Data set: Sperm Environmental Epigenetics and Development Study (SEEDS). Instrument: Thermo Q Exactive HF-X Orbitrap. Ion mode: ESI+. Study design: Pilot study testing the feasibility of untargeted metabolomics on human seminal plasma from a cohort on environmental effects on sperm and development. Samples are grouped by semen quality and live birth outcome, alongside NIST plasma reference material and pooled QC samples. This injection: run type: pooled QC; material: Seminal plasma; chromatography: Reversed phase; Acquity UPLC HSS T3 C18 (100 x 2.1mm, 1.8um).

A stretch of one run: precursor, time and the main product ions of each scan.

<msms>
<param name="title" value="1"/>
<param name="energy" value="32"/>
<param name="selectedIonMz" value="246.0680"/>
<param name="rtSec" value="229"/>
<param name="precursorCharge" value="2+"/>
<mz>71.049 133.025 183.912 191.074 198.028 219.052 219.554 228.057 228.557 265.042</mz>
<I>26.6 25.2 33.3 51.6 23.9 92.1 22.6 100.0 22.6 82.5</I>
</msms>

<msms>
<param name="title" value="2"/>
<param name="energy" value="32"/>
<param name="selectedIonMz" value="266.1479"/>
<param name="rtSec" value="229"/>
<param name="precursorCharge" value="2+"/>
<mz>84.045 86.096 159.980 177.991 194.999 196.000 248.027 248.082 284.054 383.167</mz>
<I>56.0 60.4 44.4 77.5 42.3 63.5 100.0 84.8 70.9 42.0</I>
</msms>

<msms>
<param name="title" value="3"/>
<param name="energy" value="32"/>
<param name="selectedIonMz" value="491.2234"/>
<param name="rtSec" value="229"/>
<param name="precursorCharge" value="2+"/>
<mz>70.065 84.081 110.071 129.102 187.144 223.155 438.706 491.220 549.577 584.597</mz>
<I>72.5 20.9 100.0 31.5 82.4 19.2 17.7 55.9 20.8 56.3</I>
</msms>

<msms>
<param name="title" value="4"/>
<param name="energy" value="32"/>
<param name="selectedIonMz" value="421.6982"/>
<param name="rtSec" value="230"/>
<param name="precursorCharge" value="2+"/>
<mz>70.065 83.061 84.045 84.081 110.072 129.102 182.081 187.144 212.104 240.094</mz>
<I>39.0 47.5 43.3 48.0 84.0 44.1 40.4 47.0 100.0 40.4</I>
</msms>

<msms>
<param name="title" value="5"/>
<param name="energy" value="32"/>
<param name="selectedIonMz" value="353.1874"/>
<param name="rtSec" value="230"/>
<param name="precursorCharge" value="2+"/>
<mz>84.081 129.103 130.066 132.082 222.124 240.135 274.120 276.167 295.672 404.260</mz>
<I>100.0 72.5 46.4 49.6 62.4 82.6 45.6 54.4 46.1 67.7</I>
</msms>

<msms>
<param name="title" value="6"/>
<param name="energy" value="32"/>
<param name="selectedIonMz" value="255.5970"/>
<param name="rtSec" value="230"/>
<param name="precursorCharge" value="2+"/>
<mz>72.081 84.044 129.102 192.055 240.134 247.084 254.033 255.597 257.161 272.044</mz>
<I>44.6 19.3 100.0 50.7 28.0 26.1 22.4 40.7 59.5 78.2</I>
</msms>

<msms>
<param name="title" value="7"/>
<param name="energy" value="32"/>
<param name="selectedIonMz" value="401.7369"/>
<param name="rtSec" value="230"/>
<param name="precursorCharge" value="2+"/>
<mz>84.081 129.102 204.134 240.134 315.166 333.178 392.731 393.232 401.736 545.334</mz>
<I>42.9 100.0 35.4 22.8 19.4 14.6 67.1 25.0 24.1 15.5</I>
</msms>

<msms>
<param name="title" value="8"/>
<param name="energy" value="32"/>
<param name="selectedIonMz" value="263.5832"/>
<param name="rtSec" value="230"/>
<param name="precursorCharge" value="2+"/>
<mz>72.081 118.086 169.052 231.066 232.069 266.057 284.067 311.080 312.065 337.099</mz>
<I>100.0 22.5 28.9 88.0 35.0 16.9 18.1 21.5 21.3 26.2</I>
</msms>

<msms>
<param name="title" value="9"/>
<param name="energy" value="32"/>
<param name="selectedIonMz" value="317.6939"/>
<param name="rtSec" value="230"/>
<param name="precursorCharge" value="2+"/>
<mz>84.081 110.071 255.179 264.183 272.181 286.178 286.679 295.184 317.694 350.233</mz>
<I>38.6 11.3 10.0 10.4 13.0 32.7 10.6 16.4 100.0 14.1</I>
</msms>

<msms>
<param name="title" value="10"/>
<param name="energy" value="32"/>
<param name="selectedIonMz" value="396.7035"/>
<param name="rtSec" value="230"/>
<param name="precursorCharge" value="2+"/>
<mz>120.081 129.103 130.066 132.082 143.045 159.093 274.114 339.188 396.704 491.292</mz>
<I>46.7 20.1 24.9 24.3 23.1 21.3 32.0 21.8 100.0 33.9</I>
</msms>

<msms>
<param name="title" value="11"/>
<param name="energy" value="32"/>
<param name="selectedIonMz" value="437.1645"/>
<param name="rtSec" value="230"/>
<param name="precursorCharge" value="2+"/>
<mz>70.065 84.044 84.081 86.097 110.072 129.102 130.050 136.076 166.061 251.150</mz>
<I>30.3 79.4 24.5 37.5 100.0 18.3 40.9 44.1 21.6 26.5</I>
</msms>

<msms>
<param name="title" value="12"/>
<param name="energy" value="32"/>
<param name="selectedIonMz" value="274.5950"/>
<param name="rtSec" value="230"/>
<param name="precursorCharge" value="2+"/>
<mz>60.081 71.049 85.029 113.060 131.070 132.942 144.101 214.574 215.091 235.578</mz>
<I>14.7 12.1 64.3 100.0 11.5 6.1 8.2 8.8 30.9 11.8</I>
</msms>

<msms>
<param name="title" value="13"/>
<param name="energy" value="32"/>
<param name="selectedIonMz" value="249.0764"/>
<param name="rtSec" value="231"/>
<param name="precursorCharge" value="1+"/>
<mz>62.265 195.803 231.064 249.076</mz>
<I>1.3 0.8 4.5 100.0</I>
</msms>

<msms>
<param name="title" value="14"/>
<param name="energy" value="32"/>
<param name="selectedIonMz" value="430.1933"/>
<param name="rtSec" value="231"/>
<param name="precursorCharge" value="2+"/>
<mz>72.081 84.044 84.080 86.096 88.039 110.072 129.102 154.049 185.055 262.139</mz>
<I>56.3 53.6 54.7 50.9 32.9 100.0 88.1 30.9 31.1 30.6</I>
</msms>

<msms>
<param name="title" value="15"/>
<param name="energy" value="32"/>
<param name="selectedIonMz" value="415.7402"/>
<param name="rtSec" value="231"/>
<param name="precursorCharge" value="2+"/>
<mz>72.081 84.044 84.081 86.097 129.102 130.050 143.118 147.076 171.113 660.378</mz>
<I>100.0 11.8 21.2 18.2 30.1 25.2 37.6 35.9 28.7 16.8</I>
</msms>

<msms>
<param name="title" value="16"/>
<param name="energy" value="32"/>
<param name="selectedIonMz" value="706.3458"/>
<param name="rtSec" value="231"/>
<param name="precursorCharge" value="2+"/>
<mz>101.071 110.071 157.096 187.144 215.139 599.279 599.777 600.273 706.345 1197.551</mz>
<I>10.4 13.1 7.1 47.6 8.9 100.0 48.1 11.0 48.0 14.2</I>
</msms>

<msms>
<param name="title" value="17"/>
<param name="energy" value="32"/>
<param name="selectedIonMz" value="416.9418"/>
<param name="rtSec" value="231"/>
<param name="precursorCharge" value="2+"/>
<mz>60.045 70.065 72.081 84.045 84.081 105.066 110.071 129.102 147.077 416.943</mz>
<I>20.7 100.0 44.1 26.3 45.0 19.6 44.8 47.0 18.5 19.9</I>
</msms>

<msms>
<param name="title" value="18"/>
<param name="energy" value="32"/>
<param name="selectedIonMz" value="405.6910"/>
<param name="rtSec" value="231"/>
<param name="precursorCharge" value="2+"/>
<mz>70.065 84.081 86.097 110.071 120.081 129.102 136.075 156.077 335.168 405.692</mz>
<I>21.2 27.6 41.5 100.0 57.4 29.2 24.4 32.9 18.2 53.8</I>
</msms>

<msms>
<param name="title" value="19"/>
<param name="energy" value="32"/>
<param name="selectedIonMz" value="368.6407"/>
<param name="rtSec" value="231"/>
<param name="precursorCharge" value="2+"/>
<mz>60.045 70.065 84.081 86.097 110.071 129.103 140.068 173.129 216.259 265.043</mz>
<I>12.7 36.3 14.0 13.5 100.0 19.3 7.3 22.2 7.3 10.2</I>
</msms>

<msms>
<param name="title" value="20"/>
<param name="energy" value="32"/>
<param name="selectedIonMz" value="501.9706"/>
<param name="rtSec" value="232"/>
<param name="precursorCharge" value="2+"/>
<mz>70.065 84.044 84.081 86.096 101.071 110.072 129.103 187.145 597.250 597.580</mz>
<I>57.2 49.8 64.1 32.1 26.9 100.0 42.5 94.5 27.7 24.5</I>
</msms>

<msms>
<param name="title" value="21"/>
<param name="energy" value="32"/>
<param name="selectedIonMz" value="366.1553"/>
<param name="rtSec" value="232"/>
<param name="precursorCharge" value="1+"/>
<mz>70.065 84.045 110.072 138.055 140.068 215.903 302.820</mz>
<I>4.4 3.2 7.7 10.6 100.0 3.6 4.2</I>
</msms>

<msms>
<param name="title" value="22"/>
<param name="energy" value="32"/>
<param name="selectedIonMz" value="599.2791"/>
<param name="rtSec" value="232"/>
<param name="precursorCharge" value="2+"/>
<mz>84.044 84.081 101.071 110.071 129.103 215.103 527.237 599.279 790.357 847.863</mz>
<I>10.6 9.6 10.6 46.0 9.5 11.7 12.1 100.0 15.2 21.6</I>
</msms>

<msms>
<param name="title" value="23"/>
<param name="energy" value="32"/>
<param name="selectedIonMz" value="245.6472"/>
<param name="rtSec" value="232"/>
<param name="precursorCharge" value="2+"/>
<mz>84.044 113.035 129.102 158.118 183.913 199.943 201.922 213.960 217.953 219.053</mz>
<I>27.2 43.4 47.1 26.7 100.0 27.1 26.2 33.5 46.3 23.7</I>
</msms>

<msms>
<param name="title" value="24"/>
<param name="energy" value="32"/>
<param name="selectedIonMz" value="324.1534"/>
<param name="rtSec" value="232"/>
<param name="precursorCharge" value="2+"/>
<mz>72.081 73.084 84.081 129.102 130.106 157.097 239.150 240.139 472.255 473.245</mz>
<I>34.5 6.4 7.6 100.0 26.4 13.8 9.2 10.2 8.0 7.6</I>
</msms>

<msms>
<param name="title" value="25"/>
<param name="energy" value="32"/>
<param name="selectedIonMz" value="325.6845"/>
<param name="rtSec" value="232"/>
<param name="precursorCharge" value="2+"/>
<mz>70.065 86.097 110.072 150.067 187.108 194.104 325.684 367.208 395.204 464.261</mz>
<I>100.0 4.9 53.2 5.0 31.0 5.9 18.4 9.2 11.1 4.5</I>
</msms>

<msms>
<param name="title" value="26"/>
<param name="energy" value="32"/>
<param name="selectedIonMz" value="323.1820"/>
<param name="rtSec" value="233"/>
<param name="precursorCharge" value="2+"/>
<mz>72.081 84.081 129.102 157.097 239.150 240.134 355.159 471.255 472.244 489.265</mz>
<I>33.3 6.9 100.0 12.7 12.7 13.2 6.6 6.7 9.0 6.4</I>
</msms>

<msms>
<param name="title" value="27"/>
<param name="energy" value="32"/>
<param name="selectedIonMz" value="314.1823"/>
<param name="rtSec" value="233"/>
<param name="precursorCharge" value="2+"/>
<mz>70.065 86.096 152.057 166.097 248.635 249.136 300.063 305.177 305.677 314.184</mz>
<I>16.4 20.0 14.4 13.8 46.1 12.4 19.1 100.0 29.4 41.0</I>
</msms>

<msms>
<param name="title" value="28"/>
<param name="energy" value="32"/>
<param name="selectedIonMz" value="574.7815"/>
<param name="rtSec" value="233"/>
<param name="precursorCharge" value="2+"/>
<mz>84.044 88.039 101.071 106.050 110.072 129.102 172.072 193.082 216.099 271.140</mz>
<I>59.0 35.2 54.2 38.7 37.2 59.0 100.0 82.8 38.2 94.1</I>
</msms>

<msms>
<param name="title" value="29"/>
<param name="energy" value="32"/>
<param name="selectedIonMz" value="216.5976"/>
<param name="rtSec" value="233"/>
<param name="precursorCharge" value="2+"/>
<mz>84.044 86.096 110.072 130.050 156.077 186.091 186.969 202.964 203.016 208.084</mz>
<I>52.8 23.9 38.7 24.2 100.0 41.7 57.6 88.1 54.7 36.0</I>
</msms>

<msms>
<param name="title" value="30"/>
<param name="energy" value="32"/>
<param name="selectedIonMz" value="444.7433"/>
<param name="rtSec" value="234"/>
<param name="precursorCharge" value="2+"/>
<mz>72.081 84.044 84.081 86.097 110.071 129.102 147.077 201.123 516.945 517.287</mz>
<I>33.2 19.6 32.8 50.4 80.2 46.8 22.2 100.0 43.0 32.5</I>
</msms>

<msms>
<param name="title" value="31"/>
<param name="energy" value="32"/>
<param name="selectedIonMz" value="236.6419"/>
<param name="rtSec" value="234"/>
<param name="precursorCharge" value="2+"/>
<mz>56.050 84.045 84.081 86.097 129.102 222.125 240.134 258.145 260.197 371.228</mz>
<I>45.1 73.9 32.3 20.1 100.0 9.6 38.3 8.4 9.0 13.0</I>
</msms>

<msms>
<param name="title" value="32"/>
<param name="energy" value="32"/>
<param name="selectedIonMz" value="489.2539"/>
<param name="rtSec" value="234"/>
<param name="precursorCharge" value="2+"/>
<mz>74.060 84.081 102.055 129.102 147.076 203.103 260.197 432.712 433.214 489.255</mz>
<I>6.0 13.8 6.0 46.1 5.8 8.5 21.0 24.3 8.2 100.0</I>
</msms>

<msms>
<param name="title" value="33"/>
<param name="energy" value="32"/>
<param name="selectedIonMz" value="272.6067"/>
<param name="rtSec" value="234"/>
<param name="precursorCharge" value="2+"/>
<mz>84.081 86.096 132.102 218.586 241.589 250.594 294.054 312.064 351.076 369.084</mz>
<I>38.9 94.9 28.2 20.1 47.7 100.0 26.1 51.0 30.9 22.5</I>
</msms>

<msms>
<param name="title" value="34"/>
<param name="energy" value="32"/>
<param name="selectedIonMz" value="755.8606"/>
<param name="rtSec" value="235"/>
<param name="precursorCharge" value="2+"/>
<mz>110.072 129.103 244.129 347.225 619.339 635.238 646.799 703.338 746.867 755.867</mz>
<I>19.8 29.1 6.3 6.7 9.0 6.8 5.6 11.4 5.6 100.0</I>
</msms>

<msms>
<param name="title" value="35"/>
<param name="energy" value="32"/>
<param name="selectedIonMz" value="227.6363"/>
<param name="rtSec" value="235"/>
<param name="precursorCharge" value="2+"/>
<mz>56.050 84.044 84.081 86.096 129.102 144.997 183.912 213.087 240.134 371.228</mz>
<I>93.6 33.2 43.5 57.1 100.0 22.2 29.5 15.2 39.7 16.5</I>
</msms>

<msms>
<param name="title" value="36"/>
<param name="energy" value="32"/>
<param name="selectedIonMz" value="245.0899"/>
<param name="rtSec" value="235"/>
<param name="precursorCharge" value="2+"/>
<mz>56.050 74.060 84.044 84.081 86.097 129.102 240.134 260.197 371.229 389.240</mz>
<I>27.7 61.7 43.7 28.4 17.3 100.0 45.1 11.7 19.0 13.0</I>
</msms>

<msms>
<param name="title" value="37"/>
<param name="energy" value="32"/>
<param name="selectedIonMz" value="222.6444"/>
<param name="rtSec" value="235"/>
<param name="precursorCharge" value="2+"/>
<mz>120.081 129.102 207.033 209.011 225.043 227.022</mz>
<I>94.9 2.6 19.5 5.9 100.0 7.5</I>
</msms>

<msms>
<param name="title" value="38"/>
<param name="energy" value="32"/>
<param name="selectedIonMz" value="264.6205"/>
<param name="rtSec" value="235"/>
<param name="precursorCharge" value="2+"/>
<mz>84.081 86.096 214.097 226.003 233.603 234.095 242.608 243.109 251.613 260.195</mz>
<I>10.3 15.2 7.3 10.5 8.2 14.6 100.0 18.6 6.5 7.9</I>
</msms>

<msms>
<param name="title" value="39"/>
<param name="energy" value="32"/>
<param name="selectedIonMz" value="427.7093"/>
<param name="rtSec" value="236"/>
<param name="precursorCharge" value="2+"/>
<mz>84.045 84.081 86.096 101.071 104.108 110.071 129.101 132.102 201.123 289.124</mz>
<I>65.7 29.5 62.3 37.7 25.0 100.0 29.9 29.1 29.0 25.5</I>
</msms>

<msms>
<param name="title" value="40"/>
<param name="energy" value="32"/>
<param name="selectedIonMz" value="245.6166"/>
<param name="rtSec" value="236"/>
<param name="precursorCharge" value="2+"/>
<mz>56.050 74.060 84.044 84.081 86.097 129.102 240.134 260.198 371.228 389.242</mz>
<I>29.0 66.7 48.8 28.5 17.4 100.0 43.7 10.8 16.7 11.8</I>
</msms>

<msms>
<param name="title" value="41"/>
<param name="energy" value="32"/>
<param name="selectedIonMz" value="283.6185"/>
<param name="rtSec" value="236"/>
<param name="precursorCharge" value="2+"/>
<mz>193.072 213.584 222.590 244.600 245.593 266.109 267.607 268.980 286.009 301.059</mz>
<I>43.6 23.3 34.4 26.8 39.1 28.9 41.3 23.2 36.8 100.0</I>
</msms>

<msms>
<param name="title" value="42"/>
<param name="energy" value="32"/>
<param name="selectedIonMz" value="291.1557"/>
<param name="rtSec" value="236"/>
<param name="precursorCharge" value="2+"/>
<mz>70.065 86.097 99.055 110.072 145.061 176.066 187.109 218.870 251.151 262.644</mz>
<I>12.1 6.4 8.6 16.9 7.3 100.0 15.1 15.4 15.1 7.0</I>
</msms>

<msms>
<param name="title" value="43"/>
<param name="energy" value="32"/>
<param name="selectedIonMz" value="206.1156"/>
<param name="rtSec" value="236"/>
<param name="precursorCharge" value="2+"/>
<mz>83.930 86.097 116.053 127.956 144.959 145.967 159.946 163.977 177.956 191.972</mz>
<I>12.0 16.0 21.7 42.1 12.8 71.5 37.9 29.4 91.7 100.0</I>
</msms>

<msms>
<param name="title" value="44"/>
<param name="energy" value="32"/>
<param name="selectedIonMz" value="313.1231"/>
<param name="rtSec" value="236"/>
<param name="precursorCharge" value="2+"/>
<mz>70.065 91.054 110.071 146.027 149.023 156.048 209.103 281.051 290.119 299.062</mz>
<I>8.8 16.9 19.9 8.9 8.0 8.6 9.0 20.3 19.3 100.0</I>
</msms>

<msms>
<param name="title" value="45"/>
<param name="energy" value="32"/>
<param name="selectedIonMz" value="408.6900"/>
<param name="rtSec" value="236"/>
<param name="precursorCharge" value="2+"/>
<mz>70.065 84.081 86.097 88.040 110.072 116.071 129.102 183.113 201.123 408.695</mz>
<I>51.3 55.1 47.4 39.2 100.0 23.0 80.7 24.2 27.6 25.2</I>
</msms>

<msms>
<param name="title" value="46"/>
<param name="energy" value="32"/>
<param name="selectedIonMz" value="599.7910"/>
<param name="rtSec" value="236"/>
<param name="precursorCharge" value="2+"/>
<mz>110.071 120.080 129.102 195.086 319.140 387.192 477.732 478.232 590.781 599.790</mz>
<I>99.7 15.9 12.4 12.5 15.5 20.7 89.3 35.6 13.5 100.0</I>
</msms>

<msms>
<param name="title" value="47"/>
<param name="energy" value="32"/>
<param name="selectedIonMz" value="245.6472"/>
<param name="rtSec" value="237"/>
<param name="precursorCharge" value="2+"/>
<mz>56.050 74.060 84.045 84.081 86.097 129.102 240.135 258.149 260.200 371.228</mz>
<I>29.8 59.6 45.3 20.5 16.0 100.0 44.2 12.2 18.9 14.5</I>
</msms>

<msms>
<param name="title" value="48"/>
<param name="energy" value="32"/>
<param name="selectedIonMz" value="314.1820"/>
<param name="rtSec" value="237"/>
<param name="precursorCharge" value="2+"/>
<mz>70.065 86.097 110.072 116.071 248.636 282.050 300.062 305.177 305.677 314.184</mz>
<I>20.0 23.1 15.9 23.0 40.6 15.0 66.7 100.0 25.7 42.0</I>
</msms>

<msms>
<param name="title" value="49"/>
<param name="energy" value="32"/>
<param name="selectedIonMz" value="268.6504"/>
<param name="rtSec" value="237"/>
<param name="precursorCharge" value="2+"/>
<mz>86.096 110.071 132.102 156.027 189.106 203.104 232.094 240.146 268.651 405.200</mz>
<I>97.3 49.1 25.2 45.0 58.3 31.1 10.8 11.5 100.0 33.7</I>
</msms>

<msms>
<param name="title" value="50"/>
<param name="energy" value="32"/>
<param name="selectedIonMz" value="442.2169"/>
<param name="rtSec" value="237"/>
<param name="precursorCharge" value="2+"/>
<mz>72.081 84.081 110.071 129.102 136.075 156.077 335.170 335.674 442.216 450.730</mz>
<I>56.8 57.5 66.3 45.2 16.4 37.8 58.4 19.1 100.0 46.0</I>
</msms>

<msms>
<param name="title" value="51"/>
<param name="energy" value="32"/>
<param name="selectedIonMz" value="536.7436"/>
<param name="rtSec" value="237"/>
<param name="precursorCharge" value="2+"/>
<mz>110.071 253.093 268.138 421.717 472.694 527.743 528.236 536.744 590.339 705.371</mz>
<I>67.6 8.9 9.0 22.1 9.5 11.7 9.4 100.0 9.7 11.7</I>
</msms>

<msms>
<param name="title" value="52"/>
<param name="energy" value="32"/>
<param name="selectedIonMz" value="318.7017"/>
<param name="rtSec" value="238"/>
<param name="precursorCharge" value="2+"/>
<mz>84.081 110.071 130.087 264.185 265.190 273.188 287.186 296.193 318.702 352.249</mz>
<I>35.7 14.2 8.6 9.4 8.9 10.0 26.3 12.7 100.0 11.8</I>
</msms>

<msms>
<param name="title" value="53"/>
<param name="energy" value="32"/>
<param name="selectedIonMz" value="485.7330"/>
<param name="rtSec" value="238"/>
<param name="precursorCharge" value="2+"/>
<mz>70.065 72.081 84.045 84.081 110.071 136.075 378.684 403.691 485.732 709.317</mz>
<I>37.1 23.3 17.4 13.6 100.0 42.5 20.6 24.2 53.8 14.5</I>
</msms>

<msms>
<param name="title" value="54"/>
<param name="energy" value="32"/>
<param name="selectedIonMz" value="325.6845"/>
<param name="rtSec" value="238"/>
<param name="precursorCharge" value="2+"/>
<mz>70.065 72.081 84.045 86.096 110.071 187.108 325.686 367.206 395.207 437.207</mz>
<I>100.0 35.6 10.0 12.7 82.6 39.2 14.7 10.1 10.3 12.9</I>
</msms>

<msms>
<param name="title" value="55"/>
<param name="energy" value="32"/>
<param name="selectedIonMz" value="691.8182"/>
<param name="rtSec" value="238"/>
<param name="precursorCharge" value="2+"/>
<mz>101.071 110.072 129.102 590.278 625.794 626.286 682.814 683.308 683.811 691.818</mz>
<I>5.0 11.5 11.0 7.1 13.0 5.1 9.1 14.0 6.8 100.0</I>
</msms>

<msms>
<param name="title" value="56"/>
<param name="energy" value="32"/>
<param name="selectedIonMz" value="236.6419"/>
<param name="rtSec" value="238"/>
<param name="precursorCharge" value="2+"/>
<mz>56.050 84.044 129.102 192.964 204.964 206.979 207.070 222.980 223.063 240.136</mz>
<I>15.7 25.4 34.1 11.1 15.2 11.7 27.9 24.8 100.0 15.2</I>
</msms>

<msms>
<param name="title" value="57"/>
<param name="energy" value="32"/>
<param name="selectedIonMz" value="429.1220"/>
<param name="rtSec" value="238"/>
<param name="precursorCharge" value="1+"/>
<mz>217.050 235.060 393.101 411.112 429.122</mz>
<I>0.8 1.0 2.4 5.3 100.0</I>
</msms>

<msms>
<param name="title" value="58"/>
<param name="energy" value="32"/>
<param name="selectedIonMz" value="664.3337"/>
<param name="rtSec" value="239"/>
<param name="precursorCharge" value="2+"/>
<mz>110.072 129.102 147.076 187.108 534.756 582.293 591.298 591.795 606.818 664.334</mz>
<I>11.6 15.5 6.7 4.4 7.1 7.6 10.7 4.7 5.8 100.0</I>
</msms>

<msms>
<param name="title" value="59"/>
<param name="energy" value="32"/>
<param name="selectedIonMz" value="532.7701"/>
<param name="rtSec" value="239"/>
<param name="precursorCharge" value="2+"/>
<mz>101.071 110.071 187.144 215.139 461.549 461.880 476.227 532.771 691.821 692.319</mz>
<I>20.2 19.3 100.0 15.2 62.3 30.0 21.7 98.0 42.6 27.2</I>
</msms>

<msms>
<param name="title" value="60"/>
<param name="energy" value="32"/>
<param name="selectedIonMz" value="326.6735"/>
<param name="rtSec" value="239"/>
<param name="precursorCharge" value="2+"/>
<mz>70.065 74.060 84.045 86.096 136.061 203.103 231.097 241.154 304.619 317.668</mz>
<I>36.9 100.0 69.8 32.7 50.4 43.6 37.3 33.5 41.9 64.1</I>
</msms>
